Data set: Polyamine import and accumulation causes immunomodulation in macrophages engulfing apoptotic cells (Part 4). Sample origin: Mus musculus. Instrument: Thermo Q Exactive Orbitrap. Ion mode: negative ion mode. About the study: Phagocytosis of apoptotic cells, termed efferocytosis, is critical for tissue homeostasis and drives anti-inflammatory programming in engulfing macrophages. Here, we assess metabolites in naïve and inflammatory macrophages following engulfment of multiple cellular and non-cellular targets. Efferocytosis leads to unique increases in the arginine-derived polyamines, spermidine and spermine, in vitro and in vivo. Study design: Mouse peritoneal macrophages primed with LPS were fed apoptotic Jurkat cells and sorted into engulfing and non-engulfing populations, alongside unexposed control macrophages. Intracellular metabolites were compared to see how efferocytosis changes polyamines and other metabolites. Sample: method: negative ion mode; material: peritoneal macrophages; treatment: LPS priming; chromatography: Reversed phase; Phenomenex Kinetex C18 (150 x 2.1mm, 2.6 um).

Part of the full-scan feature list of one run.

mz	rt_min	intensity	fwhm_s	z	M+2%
103.013	0.03	1.2e6	2	-	-
83.023	0.10	1.8e6	9	-	-
91.029	0.10	1.7e5	8	-	-
112.984	0.13	1.7e6	2	-	-
116.927	0.16	3.0e6	23	1	-
112.984	0.16	1.8e6	2	-	-
83.023	0.18	1.6e6	2	-	-
112.984	0.21	1.7e6	2	-	-
103.013	0.21	1.4e6	2	-	-
86.023	0.22	4.9e5	4	-	-
112.984	0.30	1.9e6	10	-	-
83.023	0.30	1.8e6	5	-	-
103.013	0.30	1.5e6	6	-	-
109.039	0.30	5.8e5	21	-	-
72.008	0.30	3.4e5	15	-	-
82.028	0.30	2.3e5	14	-	-
91.029	0.30	1.6e5	15	-	-
68.013	0.31	5.0e5	3	-	-
83.023	0.33	1.5e6	3	-	-
83.023	0.37	1.7e6	6	-	-
68.013	0.37	4.9e5	4	-	-
103.013	0.39	1.4e6	8	-	-
86.023	0.39	5.0e5	8	-	-
83.024	0.43	1.2e6	4	-	-
112.984	0.46	1.7e6	6	-	-
83.023	0.47	1.6e6	2	-	-
103.013	0.47	1.4e6	8	-	-
164.010	0.51	9.2e5	2	-	-
368.984	0.52	5.6e5	2	-	-
695.013	0.52	2.7e5	2	1	80
370.980	0.52	2.0e5	2	1	-
347.003	0.52	8.9e6	4	1	38
344.005	0.52	1.6e6	2	1	1
171.498	0.52	1.0e6	2	2	-
68.013	0.52	5.1e5	11	-	-
350.995	0.52	4.4e5	4	-	-
74.023	0.52	3.9e5	18	-	-
352.996	0.52	3.2e5	4	-	-
174.496	0.52	2.6e5	5	2	-
342.997	0.52	2.4e5	2	-	-
82.028	0.52	2.3e5	3	-	-
172.997	0.53	6.7e6	5	1	5
343.995	0.53	2.6e6	4	1	6
173.994	0.53	2.6e6	5	1	-
83.023	0.53	1.7e6	6	-	-
164.956	0.53	3.6e5	1	-	-
72.008	0.53	3.5e5	3	-	-
351.012	0.53	1.9e5	3	1	-
441.983	0.53	1.9e5	2	-	-
677.040	0.53	1.8e5	3	1	40
341.999	0.53	1.7e5	3	-	-
173.499	0.54	6.4e5	5	2	-
446.975	0.54	5.9e5	5	-	-
174.946	0.54	3.1e5	2	-	-
448.989	0.54	2.0e5	3	-	-
72.992	0.54	1.7e5	15	-	-
338.988	0.54	1.1e6	4	1	-
318.511	0.54	1.8e5	2	-	-
153.867	0.55	2.3e5	1	-	-
156.021	0.55	1.9e5	3	2	-
333.023	0.55	1.9e5	3	-	-
659.068	0.55	1.9e5	2	1	-
525.987	0.55	1.5e5	4	-	-
757.044	0.55	2.1e5	3	1	-
164.509	0.55	2.0e5	3	-	-
164.010	0.56	3.8e7	2	2	-
78.957	0.56	1.0e7	2	-	-
329.030	0.56	7.9e6	3	1	1
427.007	0.56	3.3e6	3	1	2
166.007	0.56	8.7e5	3	2	-
201.087	0.56	5.7e5	3	1	-
378.018	0.56	3.8e5	3	2	-
145.037	0.56	3.4e5	3	-	-
389.050	0.56	2.5e5	2	-	-
215.067	0.56	2.0e5	3	-	-
291.083	0.56	2.4e7	3	1	2
389.060	0.56	1.8e6	4	1	3
444.979	0.56	1.6e6	5	1	-
524.984	0.56	1.3e6	4	-	-
174.040	0.56	1.2e6	3	1	-
194.937	0.56	1.2e6	3	-	-
289.067	0.56	9.2e5	3	1	-
170.832	0.56	8.7e5	3	1	47
261.072	0.56	8.4e5	3	1	-
268.870	0.56	6.7e5	3	-	-
132.029	0.56	6.0e5	5	-	-
184.985	0.56	5.6e5	4	-	-
206.869	0.56	5.5e5	3	-	-
168.990	0.56	5.2e5	5	-	-
168.835	0.56	5.0e5	3	-	-
622.961	0.56	4.1e5	4	1	-
208.866	0.56	3.9e5	3	-	-
233.077	0.56	2.9e5	3	1	-
351.997	0.56	2.7e5	6	-	-
270.867	0.56	2.6e5	3	-	-
157.097	0.56	2.3e5	2	-	-
144.868	0.56	2.3e5	3	-	-
165.008	0.56	2.2e5	3	2	-
720.938	0.56	2.1e5	4	-	-
476.915	0.56	2.0e5	2	-	-
98.954	0.56	2.0e5	2	-	-
543.959	0.56	1.8e5	5	-	-
776.857	0.56	1.7e5	3	-	-
175.993	0.56	1.6e5	4	-	-
112.936	0.56	1.5e5	2	-	-
191.019	0.57	1.6e6	5	1	-
428.847	0.57	5.8e5	4	-	-
330.870	0.57	4.4e5	3	-	-
366.846	0.57	1.9e5	3	-	-
174.828	0.57	1.8e5	3	-	-
132.945	0.57	2.1e7	2	-	-
96.968	0.58	1.2e8	2	-	-
542.956	0.58	9.7e5	5	-	-
624.800	0.58	7.7e5	4	-	-
526.824	0.58	7.5e5	4	-	-
640.933	0.58	5.7e5	4	1	46
544.951	0.58	3.8e5	5	1	-
124.965	0.58	3.3e5	4	-	-
147.029	0.58	2.2e5	4	-	-
722.777	0.58	1.9e5	3	-	-
137.890	0.58	1.5e5	5	-	-
132.945	0.60	3.0e7	1	-	-
78.957	0.60	1.5e7	3	-	-
117.018	0.60	3.1e5	5	-	-
142.974	0.60	1.9e5	3	-	-
684.830	0.60	1.6e5	2	-	-
96.968	0.61	1.6e8	2	1	1
292.923	0.61	1.5e7	3	1	2
122.968	0.61	1.0e7	4	-	-
390.900	0.61	3.2e6	3	-	-
129.018	0.61	1.9e6	3	1	-
103.013	0.61	1.6e6	10	-	-
488.877	0.61	1.0e6	2	-	-
85.028	0.61	7.0e5	3	-	-
123.968	0.61	4.9e5	4	-	-
72.942	0.61	4.7e5	2	-	-
586.853	0.61	4.2e5	2	-	-
113.034	0.61	2.6e5	9	-	-
706.813	0.61	1.9e5	2	-	-
194.945	0.61	5.7e7	3	1	2
176.935	0.61	2.6e7	3	1	1
78.957	0.61	1.9e7	2	-	-
314.905	0.61	2.7e6	3	-	-
412.882	0.61	2.1e6	2	-	-
80.973	0.61	9.1e5	4	-	-
510.858	0.61	6.8e5	3	-	-
158.924	0.61	6.1e5	3	-	-
608.836	0.61	3.4e5	2	-	-
132.945	0.62	5.5e7	2	-	-
134.942	0.62	1.8e7	3	-	-
134.893	0.62	3.6e6	6	-	-
136.890	0.62	1.1e6	6	-	-
146.045	0.62	8.3e5	4	1	-
196.894	0.62	8.0e5	4	-	-
140.010	0.62	5.4e5	2	-	-
135.893	0.62	4.0e5	6	-	-
136.946	0.62	1.8e5	2	-	-
630.817	0.62	1.7e5	1	-	-
237.988	0.62	1.6e5	2	-	-
88.986	0.62	1.5e5	3	-	-
96.968	0.62	1.8e8	1	1	1
92.926	0.62	1.1e7	1	-	-
94.923	0.62	7.2e6	1	-	-
216.928	0.62	4.9e6	2	-	-
274.887	0.62	1.8e6	1	-	-
70.945	0.62	1.7e6	1	-	-
142.972	0.62	1.3e6	2	-	-
140.975	0.62	1.3e6	1	-	-
336.887	0.62	1.2e6	1	-	-
87.971	0.62	1.0e6	1	-	-
195.975	0.62	8.9e5	1	-	-
198.917	0.62	8.8e5	2	-	-
89.968	0.62	6.5e5	1	-	-
193.978	0.62	6.3e5	1	-	-
252.905	0.62	5.1e5	1	-	-
197.972	0.62	4.1e5	1	-	-
144.969	0.62	3.3e5	2	-	-
74.939	0.62	2.0e5	1	-	-
368.985	0.62	1.9e5	1	-	-
254.902	0.62	1.5e5	2	-	-
154.927	0.63	1.5e7	2	-	-
212.886	0.63	5.4e6	1	-	-
156.924	0.63	5.0e6	1	-	-
343.994	0.63	3.2e6	2	1	-
136.916	0.63	9.2e5	1	-	-
144.868	0.63	6.4e5	1	-	-
146.865	0.63	6.1e5	1	-	-
250.860	0.63	5.6e5	1	-	-
82.970	0.63	5.6e5	3	-	-
198.933	0.63	4.9e5	1	-	-
125.945	0.63	4.0e5	1	-	-
123.948	0.63	3.4e5	1	-	-
138.913	0.63	3.2e5	1	-	-
162.841	0.63	2.0e5	2	-	-
341.999	0.63	1.8e5	1	-	-
164.838	0.63	1.8e5	1	-	-
148.863	0.63	1.6e5	1	-	-
252.857	0.63	1.5e5	1	-	-
268.801	0.63	1.7e7	1	-	-
270.798	0.63	1.1e7	1	-	-
